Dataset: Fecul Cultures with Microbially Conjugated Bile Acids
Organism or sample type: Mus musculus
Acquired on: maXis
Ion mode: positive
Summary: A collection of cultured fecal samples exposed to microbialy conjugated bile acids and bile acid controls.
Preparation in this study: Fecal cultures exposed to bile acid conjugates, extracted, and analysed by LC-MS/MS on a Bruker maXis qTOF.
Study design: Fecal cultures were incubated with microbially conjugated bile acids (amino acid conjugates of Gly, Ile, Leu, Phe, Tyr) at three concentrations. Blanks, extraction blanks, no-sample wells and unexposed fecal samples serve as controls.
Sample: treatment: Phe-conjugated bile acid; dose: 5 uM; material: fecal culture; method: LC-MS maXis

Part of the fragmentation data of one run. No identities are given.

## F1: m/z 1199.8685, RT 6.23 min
415.2770 (96), 416.2818 (26), 417.2848 (3), 433.2878 (15), 434.2937 (4), 807.5647 (100), 808.5683 (55), 809.5731 (14), 810.5716 (3)

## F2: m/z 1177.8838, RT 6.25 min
357.2762 (74), 358.2794 (18), 375.2867 (38), 376.2905 (10), 393.2972 (6), 767.5811 (10), 768.5846 (6), 785.5914 (100), 786.5947 (61), 787.5972 (16)

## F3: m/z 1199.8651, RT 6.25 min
415.2776 (100), 416.2808 (29), 417.2829 (4), 433.2891 (17), 434.2924 (4), 807.5675 (93), 808.5701 (48), 809.5720 (14)

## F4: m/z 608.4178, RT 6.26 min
176.1499 (5), 195.1353 (7), 213.1076 (8), 339.2594 (8), 357.2771 (100), 358.2823 (25), 359.2847 (8), 431.2352 (9), 449.2543 (9), 608.4124 (7)

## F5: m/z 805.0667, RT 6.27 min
357.2752 (8), 358.2799 (2), 375.2858 (2), 410.3233 (4), 415.2781 (100), 416.2818 (17), 433.2888 (16), 434.2950 (3), 608.4197 (3), 608.9191 (2)

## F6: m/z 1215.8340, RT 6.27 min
431.2536 (27), 432.2610 (6), 433.2563 (6), 823.5380 (100), 824.5416 (49), 825.5461 (16), 826.5418 (2), 827.5239 (3), 1215.8258 (2)

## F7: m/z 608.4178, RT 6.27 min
197.1147 (7), 199.0956 (6), 215.1625 (6), 261.1834 (6), 339.2646 (7), 340.2685 (5), 357.2755 (100), 358.2809 (30), 449.2642 (8), 467.2636 (5)

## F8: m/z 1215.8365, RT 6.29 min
357.2828 (2), 431.2548 (35), 432.2539 (8), 823.5395 (100), 824.5427 (54), 825.5469 (14), 826.5468 (7)

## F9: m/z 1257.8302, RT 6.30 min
473.2368 (100), 474.2372 (30), 475.2345 (34), 476.2332 (5), 807.5717 (3), 829.5505 (4), 865.5302 (27), 866.5346 (15), 867.5286 (10), 868.5276 (3)

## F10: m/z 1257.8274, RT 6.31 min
471.2286 (7), 473.2389 (100), 474.2429 (35), 475.2373 (30), 476.2368 (5), 863.5023 (3), 865.5299 (16), 866.5373 (10), 867.5411 (6)

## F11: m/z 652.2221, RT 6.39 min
123.0785 (7), 124.0484 (10), 177.1211 (8), 195.0963 (11), 197.0750 (9), 237.1053 (9), 277.1367 (8), 335.1402 (9), 337.1019 (100), 338.1095 (23)

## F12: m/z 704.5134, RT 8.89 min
123.0399 (13), 123.1220 (5), 184.0708 (100), 193.0756 (6), 225.0730 (5), 239.2353 (5), 251.1161 (7), 351.1833 (6), 563.4925 (14), 564.5041 (8)

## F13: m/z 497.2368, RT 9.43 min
121.0605 (40), 123.0398 (100), 137.0562 (29), 179.0685 (27), 181.0831 (39), 193.0823 (37), 195.1009 (26), 223.0925 (27), 237.1055 (32), 253.1011 (27)

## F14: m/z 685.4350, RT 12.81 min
123.0425 (9), 137.0551 (6), 181.0687 (7), 183.0642 (7), 193.0840 (9), 253.1442 (9), 323.1434 (6), 327.1387 (7), 385.1880 (8), 685.4349 (100)

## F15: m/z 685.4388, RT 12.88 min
123.0398 (3), 179.1006 (3), 181.0821 (4), 195.0954 (3), 211.0898 (3), 239.0936 (3), 253.1042 (3), 329.1591 (5), 369.1887 (3), 685.4341 (100)

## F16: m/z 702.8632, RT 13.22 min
158.9632 (37), 184.0700 (12), 194.0928 (5), 226.9484 (100), 239.2346 (7), 294.9413 (14), 362.9251 (21), 430.9138 (12), 563.5037 (17), 564.4834 (6)
